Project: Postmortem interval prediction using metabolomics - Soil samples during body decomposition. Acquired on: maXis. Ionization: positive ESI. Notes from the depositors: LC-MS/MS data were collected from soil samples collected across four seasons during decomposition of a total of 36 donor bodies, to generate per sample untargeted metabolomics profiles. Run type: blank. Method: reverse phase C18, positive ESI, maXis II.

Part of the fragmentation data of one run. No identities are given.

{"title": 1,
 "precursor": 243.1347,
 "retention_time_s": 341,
 "moz": [198.1087, 226.2173, 238.0148, 243.1322],
 "int": [8, 7, 8, 100]}

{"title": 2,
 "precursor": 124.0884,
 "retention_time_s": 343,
 "moz": [123.0311, 123.0911, 124.0475, 124.0880],
 "int": [22, 16, 17, 100]}

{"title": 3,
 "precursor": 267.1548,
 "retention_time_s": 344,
 "moz": [205.1938, 229.0497, 248.2259, 265.2185, 265.2651, 267.1550],
 "int": [19, 19, 23, 25, 16, 100]}

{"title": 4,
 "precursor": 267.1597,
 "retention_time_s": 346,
 "moz": [127.1128, 155.0882, 217.0787, 220.0370, 233.2305, 251.2084, 267.1567],
 "int": [21, 22, 33, 5, 21, 9, 100]}

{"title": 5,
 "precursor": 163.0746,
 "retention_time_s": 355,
 "moz": [91.0599, 105.0100, 105.0313],
 "int": [18, 22, 100]}

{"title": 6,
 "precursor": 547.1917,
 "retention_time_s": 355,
 "moz": [205.0733, 233.0770, 325.9854, 335.8803, 337.0088, 337.0479, 337.0993, 338.0706, 338.1076, 339.1131],
 "int": [4, 27, 4, 3, 4, 12, 100, 10, 37, 12]}

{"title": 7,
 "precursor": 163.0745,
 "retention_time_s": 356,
 "moz": [105.0334, 163.0762],
 "int": [22, 100]}

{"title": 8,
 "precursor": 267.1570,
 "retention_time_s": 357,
 "moz": [125.0861, 171.1154, 178.0836, 203.0608, 203.1742, 209.1236, 210.1113, 211.0560],
 "int": [87, 75, 68, 74, 100, 53, 92, 70]}

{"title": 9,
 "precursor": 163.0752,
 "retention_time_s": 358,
 "moz": [105.0364, 106.0368, 163.0714],
 "int": [46, 12, 100]}

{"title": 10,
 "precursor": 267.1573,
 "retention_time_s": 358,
 "moz": [109.1043, 245.0513, 249.1464],
 "int": [72, 100, 68]}

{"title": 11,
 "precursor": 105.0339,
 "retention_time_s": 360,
 "moz": [105.0332, 105.0577],
 "int": [100, 14]}

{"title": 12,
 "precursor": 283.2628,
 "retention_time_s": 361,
 "moz": [95.0872, 97.0714, 107.0829, 111.0689, 123.1157, 129.0468, 161.1374, 167.1755, 185.1561, 193.1976, 241.0371, 247.2418, 263.2375, 265.2479, 266.2472, 267.2316, 281.1118],
 "int": [82, 38, 44, 82, 67, 62, 47, 51, 54, 68, 35, 100, 30, 90, 63, 28, 38]}

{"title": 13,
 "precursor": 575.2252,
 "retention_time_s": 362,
 "moz": [233.0167, 233.0760, 259.0898, 261.1066, 288.1620, 337.0604, 337.0983, 338.0354, 338.1051, 338.1256, 339.1145, 365.1344, 366.1328, 374.1624, 383.2090, 539.1668, 564.2581, 573.1608],
 "int": [6, 13, 4, 28, 5, 14, 48, 4, 11, 10, 6, 100, 16, 4, 6, 4, 4, 7]}

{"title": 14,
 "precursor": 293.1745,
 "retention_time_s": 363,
 "moz": [105.0338, 155.0441, 179.1404, 181.1005, 182.0546, 219.0884, 221.1050, 233.0797, 237.0874, 237.1143, 238.0921, 267.0464, 277.2133, 291.2041],
 "int": [20, 15, 15, 13, 19, 19, 11, 5, 33, 100, 11, 13, 11, 14]}

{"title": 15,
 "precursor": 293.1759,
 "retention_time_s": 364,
 "moz": [113.1266, 158.9641, 161.0990, 181.0519, 182.0678, 209.1203, 231.1228, 233.0754, 233.1269, 237.1095, 238.0729, 252.0568, 254.9840, 265.1708],
 "int": [14, 14, 12, 32, 18, 15, 19, 30, 5, 100, 18, 10, 8, 19]}

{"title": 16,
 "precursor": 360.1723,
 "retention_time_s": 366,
 "moz": [105.0372, 163.0150, 163.0752, 164.0866, 185.0841, 209.1185, 267.0511, 343.1350, 345.0763, 356.2263],
 "int": [22, 6, 100, 10, 7, 10, 8, 5, 5, 5]}

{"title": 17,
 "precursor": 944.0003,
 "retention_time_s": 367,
 "moz": [239.1281, 260.1653, 287.0561, 303.0178, 307.0897, 327.2354, 365.0989, 365.1687, 369.1066, 411.0117, 520.7416, 585.0604, 591.0559, 613.2314, 768.5023, 889.0881, 907.4879, 944.0114],
 "int": [24, 28, 13, 11, 22, 18, 14, 29, 24, 17, 27, 13, 15, 14, 10, 13, 20, 100]}

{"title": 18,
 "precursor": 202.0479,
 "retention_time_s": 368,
 "moz": [177.9772, 183.1038, 192.8036, 202.0471],
 "int": [9, 13, 19, 100]}

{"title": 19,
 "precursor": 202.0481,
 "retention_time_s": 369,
 "moz": [113.0919, 123.0931, 162.0828, 164.9183, 184.1500, 200.0461, 202.0513],
 "int": [6, 11, 6, 6, 7, 13, 100]}

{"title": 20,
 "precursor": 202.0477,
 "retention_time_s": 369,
 "moz": [154.9494, 161.0979, 177.0015, 183.1217, 202.0461],
 "int": [14, 10, 11, 7, 100]}

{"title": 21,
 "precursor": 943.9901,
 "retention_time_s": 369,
 "moz": [310.8608, 327.0534, 337.1062, 365.1198, 403.9982, 424.2388, 509.2289, 543.0087, 644.9320, 678.9582, 743.3846, 944.0003],
 "int": [9, 9, 14, 20, 13, 14, 17, 10, 11, 11, 14, 100]}

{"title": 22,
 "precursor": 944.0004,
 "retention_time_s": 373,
 "moz": [140.0666, 167.8742, 337.1013, 337.1369, 399.1423, 415.2675, 445.2101, 581.2481, 608.2763, 663.3634, 677.9892, 733.0842, 876.2617, 898.8694, 933.7437],
 "int": [60, 47, 36, 100, 66, 35, 33, 39, 64, 28, 28, 54, 29, 31, 17]}

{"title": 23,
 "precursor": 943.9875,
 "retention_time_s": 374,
 "moz": [215.0501, 227.0214, 269.0728, 277.1945, 323.1377, 338.1602, 339.2119, 343.2280, 365.1484, 403.4449, 437.2656, 504.1243, 611.0287, 634.9641, 646.2045, 862.1230, 878.5006, 928.7881],
 "int": [74, 76, 100, 74, 68, 92, 25, 32, 26, 53, 57, 54, 71, 46, 39, 56, 86, 46]}

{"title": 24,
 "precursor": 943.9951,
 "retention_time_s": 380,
 "moz": [285.9319, 315.0126, 316.9590, 337.1225, 343.2166, 365.1360, 395.0697, 413.2597, 416.1836, 417.2711, 605.1768, 626.9969, 633.1181, 635.2141, 692.0759, 720.0538, 807.5577, 943.9834],
 "int": [10, 8, 11, 16, 6, 7, 6, 5, 12, 9, 7, 9, 8, 6, 7, 6, 6, 100]}

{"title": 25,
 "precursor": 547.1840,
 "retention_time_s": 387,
 "moz": [233.0824, 234.0835, 283.0950, 336.9056, 336.9907, 337.1047, 338.1093, 339.1102, 453.9639],
 "int": [14, 4, 3, 4, 9, 100, 25, 5, 3]}

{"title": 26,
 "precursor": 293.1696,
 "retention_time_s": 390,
 "moz": [159.1212, 179.1205, 181.0314, 183.0704, 226.9513, 254.0106, 291.1898, 293.1710],
 "int": [6, 14, 9, 14, 7, 6, 6, 100]}

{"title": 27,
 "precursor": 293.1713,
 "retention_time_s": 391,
 "moz": [105.0293, 177.1568, 181.0363, 189.1212, 195.0270, 226.9288, 233.0484, 272.9634, 290.8162, 291.1542, 291.1944],
 "int": [76, 67, 20, 100, 74, 57, 53, 30, 29, 67, 95]}

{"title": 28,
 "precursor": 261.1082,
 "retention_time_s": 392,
 "moz": [261.0399, 261.1109],
 "int": [15, 100]}

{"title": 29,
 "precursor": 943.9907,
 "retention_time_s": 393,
 "moz": [210.1272, 227.1169, 253.0272, 274.9980, 338.1151, 343.2224, 366.1334, 406.0331, 413.0360, 460.9164, 555.8461, 569.1461, 625.3757, 674.8638, 815.0705, 834.4462, 927.1465, 943.9870],
 "int": [19, 26, 17, 12, 10, 9, 10, 10, 10, 11, 15, 15, 19, 8, 16, 12, 10, 100]}

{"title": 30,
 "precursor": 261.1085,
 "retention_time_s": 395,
 "moz": [227.1782, 261.1051],
 "int": [11, 100]}

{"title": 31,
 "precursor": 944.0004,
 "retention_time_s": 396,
 "moz": [167.0440, 196.8307, 200.0850, 337.0977, 338.1158, 367.1232, 413.1591, 418.0896, 466.9339, 480.9341, 539.2682, 657.4183, 707.6311, 799.0590, 899.2141, 943.9979],
 "int": [12, 11, 5, 28, 4, 5, 10, 13, 4, 6, 7, 9, 11, 7, 11, 100]}

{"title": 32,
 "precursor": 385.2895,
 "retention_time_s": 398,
 "moz": [118.0814, 135.0879, 255.1208, 361.1827, 364.2761, 383.2752, 385.2906],
 "int": [7, 16, 12, 11, 9, 11, 100]}

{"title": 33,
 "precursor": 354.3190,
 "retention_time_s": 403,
 "moz": [100.0645, 131.0895, 164.0938, 165.1174, 189.1204, 190.9333, 200.0925, 242.1385, 252.2741, 285.1845, 331.2563, 331.2990, 332.2735, 332.3046, 349.2797, 349.3112, 352.1900, 354.3202],
 "int": [31, 32, 21, 28, 19, 26, 18, 16, 18, 26, 21, 100, 31, 25, 21, 22, 16, 85]}

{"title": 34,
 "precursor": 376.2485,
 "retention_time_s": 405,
 "moz": [149.0665, 182.0840, 195.1231, 241.0487, 335.0670, 355.1867, 376.2469],
 "int": [17, 13, 15, 13, 11, 15, 100]}

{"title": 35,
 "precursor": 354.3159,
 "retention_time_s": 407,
 "moz": [86.1057, 99.0566, 113.0801, 147.0813, 149.0970, 183.1306, 200.1094, 230.1428, 253.2976, 295.1700, 312.2508, 313.3059, 331.2303, 331.3051, 350.3152, 352.3138, 352.3671, 354.3199],
 "int": [10, 11, 20, 12, 10, 10, 11, 13, 8, 9, 12, 18, 10, 89, 17, 10, 14, 100]}

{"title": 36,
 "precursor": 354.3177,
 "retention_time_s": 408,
 "moz": [94.9907, 107.0191, 149.0547, 197.1612, 222.0461, 233.0852, 312.8010, 313.2882, 314.2766, 320.2736, 331.2299, 331.3092, 332.2368, 332.3104, 335.2915, 347.1853, 349.3116, 354.3189],
 "int": [22, 25, 13, 14, 15, 18, 5, 30, 26, 8, 19, 71, 25, 45, 11, 11, 13, 100]}

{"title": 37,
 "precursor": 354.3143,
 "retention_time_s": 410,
 "moz": [97.1075, 113.0753, 176.1080, 223.1675, 225.1122, 313.2981, 329.9631, 331.2628, 331.3033, 350.3099, 351.9670, 352.2177],
 "int": [21, 31, 13, 19, 25, 26, 11, 62, 100, 14, 11, 32]}

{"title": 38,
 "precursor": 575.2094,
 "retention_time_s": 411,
 "moz": [205.0290, 233.0847, 261.0770, 261.1049, 262.0921, 262.9999, 272.9688, 327.1860, 336.9912, 337.0992, 338.1091, 365.0625, 365.1348, 366.1158, 366.1417, 404.2026, 512.2852, 531.2402],
 "int": [5, 21, 6, 42, 6, 8, 5, 6, 5, 57, 15, 8, 100, 14, 12, 8, 8, 6]}

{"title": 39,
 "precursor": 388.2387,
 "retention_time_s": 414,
 "moz": [123.1092, 149.0523, 149.0966, 176.1084, 177.1145, 195.0932, 212.1144, 213.1309, 214.0448, 251.1003, 262.1176, 276.1187, 291.1573, 328.2264, 347.9868, 386.0490, 386.3435],
 "int": [60, 27, 45, 57, 46, 71, 100, 52, 42, 27, 28, 89, 42, 58, 54, 15, 12]}

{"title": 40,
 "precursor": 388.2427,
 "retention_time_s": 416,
 "moz": [134.0898, 167.1068, 176.1127, 191.0779, 194.1227, 212.1316, 233.9992, 267.1175, 276.1220, 330.1695, 388.2476],
 "int": [12, 8, 7, 7, 7, 22, 7, 3, 7, 6, 100]}

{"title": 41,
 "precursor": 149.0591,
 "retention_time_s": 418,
 "moz": [105.0411, 149.0589],
 "int": [11, 100]}

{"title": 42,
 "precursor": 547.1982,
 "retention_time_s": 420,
 "moz": [233.0515, 233.0784, 234.0870, 254.0988, 278.1250, 283.1364, 336.9520, 337.0375, 337.1048, 338.1146, 339.0939, 487.2840],
 "int": [8, 43, 9, 5, 5, 3, 4, 4, 100, 20, 7, 4]}

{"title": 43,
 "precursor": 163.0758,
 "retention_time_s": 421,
 "moz": [104.9888, 105.0330, 163.0775],
 "int": [4, 54, 100]}

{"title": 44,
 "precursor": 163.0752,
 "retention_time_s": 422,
 "moz": [105.0320, 163.0756],
 "int": [31, 100]}

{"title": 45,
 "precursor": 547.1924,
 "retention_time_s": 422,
 "moz": [233.0784, 236.8188, 275.0840, 336.9341, 336.9757, 337.0249, 337.0990, 338.1130, 339.0724, 340.3750, 343.0234, 365.1201, 366.1420, 404.2807, 485.1388],
 "int": [27, 4, 5, 4, 4, 8, 100, 20, 5, 4, 5, 5, 4, 4, 5]}

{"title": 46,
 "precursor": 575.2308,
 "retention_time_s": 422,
 "moz": [217.0797, 233.0713, 233.0992, 234.0712, 245.0714, 261.1111, 262.0776, 262.0997, 291.0662, 337.0965, 338.0486, 365.0274, 365.1306, 366.1006, 366.1450, 367.1206, 367.1534, 573.0733],
 "int": [7, 10, 9, 10, 11, 16, 8, 18, 8, 74, 9, 13, 100, 12, 24, 9, 10, 7]}

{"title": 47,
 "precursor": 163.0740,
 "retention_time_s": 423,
 "moz": [105.0298, 163.0718],
 "int": [34, 100]}

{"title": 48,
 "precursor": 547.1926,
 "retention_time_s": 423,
 "moz": [193.9282, 232.8838, 233.0823, 337.1042, 338.1086],
 "int": [4, 4, 11, 100, 41]}

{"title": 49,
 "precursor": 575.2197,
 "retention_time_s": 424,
 "moz": [234.0920, 236.1983, 249.1227, 261.1028, 262.0873, 272.0879, 291.1989, 336.3971, 336.7434, 337.0222, 337.0998, 338.0931, 339.1058, 365.0624, 365.1310, 366.1414, 430.0296, 555.0338],
 "int": [3, 4, 14, 38, 7, 6, 4, 9, 4, 4, 90, 10, 10, 6, 100, 15, 7, 4]}

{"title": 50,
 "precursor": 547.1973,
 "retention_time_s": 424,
 "moz": [107.0723, 200.9335, 217.0971, 233.0374, 233.0759, 235.0581, 241.1388, 261.1020, 337.0145, 337.0964, 338.1065, 339.0940, 346.7048, 420.8440, 513.1875],
 "int": [6, 6, 6, 4, 24, 4, 5, 3, 7, 100, 21, 8, 4, 4, 4]}

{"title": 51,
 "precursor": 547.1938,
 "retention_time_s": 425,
 "moz": [115.9446, 215.0052, 233.0760, 234.0850, 235.0181, 266.0234, 337.1019, 337.7175, 338.1118, 339.1157, 402.2486, 531.2683],
 "int": [6, 6, 19, 6, 8, 5, 100, 6, 37, 6, 4, 6]}

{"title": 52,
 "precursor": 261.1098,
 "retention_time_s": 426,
 "moz": [165.1674, 261.1077],
 "int": [11, 100]}

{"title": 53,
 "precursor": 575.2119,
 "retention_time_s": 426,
 "moz": [233.0129, 233.0942, 234.0816, 243.0464, 261.0477, 261.1085, 262.1089, 336.0040, 337.0537, 337.1030, 338.1116, 365.0550, 365.1357, 366.1156, 366.1541, 367.1413, 367.1592, 386.9898],
 "int": [7, 11, 10, 10, 6, 33, 12, 11, 12, 78, 12, 6, 100, 13, 6, 8, 8, 7]}

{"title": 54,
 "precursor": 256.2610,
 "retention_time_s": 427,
 "moz": [88.0763, 109.1020, 111.0792, 115.0761, 191.1741, 233.0163, 237.2026, 256.2613],
 "int": [6, 15, 6, 7, 5, 6, 6, 100]}

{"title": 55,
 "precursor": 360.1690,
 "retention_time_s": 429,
 "moz": [96.0869, 105.0281, 163.0732, 164.0488, 164.0822, 226.9604, 293.8654, 335.1491, 335.3098, 340.2966, 343.1649, 358.1733],
 "int": [13, 12, 100, 21, 13, 9, 5, 9, 16, 7, 11, 7]}

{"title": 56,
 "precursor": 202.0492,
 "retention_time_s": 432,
 "moz": [161.1025],
 "int": [100]}

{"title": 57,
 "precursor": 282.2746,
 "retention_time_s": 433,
 "moz": [97.1010, 109.0948, 123.1156, 125.1336, 128.1097, 139.1113, 149.1306, 153.1316, 213.1918, 215.0257, 223.2238, 245.2325, 247.1943, 247.2498, 265.2469, 266.2280, 266.2628, 280.2223],
 "int": [48, 83, 57, 75, 58, 65, 50, 99, 83, 57, 70, 48, 76, 56, 100, 51, 70, 76]}

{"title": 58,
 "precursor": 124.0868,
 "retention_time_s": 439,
 "moz": [84.0357, 124.0845],
 "int": [11, 100]}

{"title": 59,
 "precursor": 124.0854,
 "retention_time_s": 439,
 "moz": [115.9459, 124.0890],
 "int": [6, 100]}

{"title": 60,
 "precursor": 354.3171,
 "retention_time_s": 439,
 "moz": [94.9882, 95.0160, 131.0896, 179.0764, 283.2243, 310.1213, 313.2622, 313.3002, 314.2245, 314.2815, 315.2229, 331.2952, 332.3097, 352.2390],
 "int": [14, 14, 12, 8, 18, 10, 3, 9, 9, 12, 9, 100, 10, 11]}

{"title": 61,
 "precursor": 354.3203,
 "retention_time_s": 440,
 "moz": [95.0143, 113.0292, 113.0805, 117.0699, 131.0791, 147.0838, 149.0918, 197.1324, 197.1770, 233.0748, 245.1976, 313.2886, 314.3050, 331.2510, 331.3041, 332.2327, 332.3019, 354.3181],
 "int": [10, 8, 11, 10, 7, 9, 9, 10, 7, 9, 8, 23, 13, 9, 75, 8, 19, 100]}

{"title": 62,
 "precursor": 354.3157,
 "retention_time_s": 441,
 "moz": [77.9936, 99.0654, 117.0685, 222.0587, 230.1349, 233.0981, 251.2702, 263.2395, 301.2887, 313.2693, 314.2952, 315.2815, 331.2958, 332.3030, 349.2447, 349.3496, 352.3614, 354.3185],
 "int": [27, 21, 27, 32, 31, 27, 15, 26, 15, 19, 15, 24, 100, 26, 20, 22, 18, 81]}

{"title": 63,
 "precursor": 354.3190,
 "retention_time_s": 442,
 "moz": [75.0264, 87.0642, 115.0568, 117.0694, 132.0904, 139.0698, 144.1201, 199.1054, 240.2096, 261.2144, 313.1245, 313.2646, 313.2976, 314.2781, 331.2981, 349.3149, 352.2301, 354.3151],
 "int": [14, 20, 14, 20, 16, 12, 16, 12, 14, 14, 14, 17, 13, 14, 48, 21, 20, 100]}

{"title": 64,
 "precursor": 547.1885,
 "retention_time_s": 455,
 "moz": [184.0784, 218.0717, 232.1168, 233.0763, 261.1182, 289.1070, 307.1039, 337.1031, 338.1090, 339.0487, 339.1001, 343.1940, 365.0613],
 "int": [7, 5, 4, 40, 6, 4, 4, 100, 17, 5, 12, 4, 5]}

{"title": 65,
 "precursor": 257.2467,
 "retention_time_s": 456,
 "moz": [97.0628, 117.0797, 125.0924, 143.1053, 221.1080, 251.0032],
 "int": [80, 62, 100, 65, 73, 17]}

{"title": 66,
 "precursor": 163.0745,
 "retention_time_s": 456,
 "moz": [95.0128, 106.0396, 163.0731],
 "int": [13, 17, 100]}

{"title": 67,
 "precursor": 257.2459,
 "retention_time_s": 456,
 "moz": [89.0373, 103.0750, 140.1220, 159.1447, 165.1575, 170.0950, 187.9529, 191.0024, 195.1799, 220.2105, 257.2425],
 "int": [10, 11, 18, 14, 8, 14, 4, 7, 12, 13, 100]}

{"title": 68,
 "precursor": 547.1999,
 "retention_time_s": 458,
 "moz": [155.1176, 231.0573, 233.0777, 307.0933, 337.0419, 337.1011, 338.0556, 338.1019, 339.1040, 377.1958, 392.2345],
 "int": [3, 4, 14, 3, 13, 100, 3, 14, 3, 3, 3]}

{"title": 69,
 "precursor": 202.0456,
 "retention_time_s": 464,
 "moz": [109.0657, 180.9990, 182.9498],
 "int": [100, 26, 83]}

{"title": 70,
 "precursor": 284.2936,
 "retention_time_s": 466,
 "moz": [97.1042, 125.0958, 149.1311, 165.0823, 191.1682, 223.2153, 226.0254, 227.2029, 241.1996, 247.2323, 265.2553, 284.2964],
 "int": [6, 10, 7, 7, 12, 7, 5, 6, 7, 12, 9, 100]}

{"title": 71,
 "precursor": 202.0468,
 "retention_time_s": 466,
 "moz": [156.0163, 202.0467],
 "int": [12, 100]}

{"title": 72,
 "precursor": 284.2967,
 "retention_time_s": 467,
 "moz": [143.1059, 181.1145, 185.1560, 197.1090, 213.1727, 241.2195, 247.2050, 247.2317, 248.2431, 257.1138, 264.8942, 265.2532, 284.2997],
 "int": [18, 13, 11, 7, 11, 12, 15, 10, 14, 11, 10, 24, 100]}

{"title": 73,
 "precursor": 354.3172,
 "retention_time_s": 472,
 "moz": [93.0330, 99.0595, 107.0546, 117.0843, 131.0917, 155.1264, 261.1864, 301.2423, 313.2949, 314.2905, 330.2827, 331.2052, 331.2990, 331.3995, 332.3025, 333.2419, 349.2984, 352.7162],
 "int": [16, 14, 26, 28, 13, 16, 15, 23, 50, 41, 15, 12, 100, 16, 77, 13, 17, 11]}

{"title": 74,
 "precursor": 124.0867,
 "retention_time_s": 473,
 "moz": [123.0806, 124.0226, 124.0534, 124.0861],
 "int": [4, 5, 5, 100]}
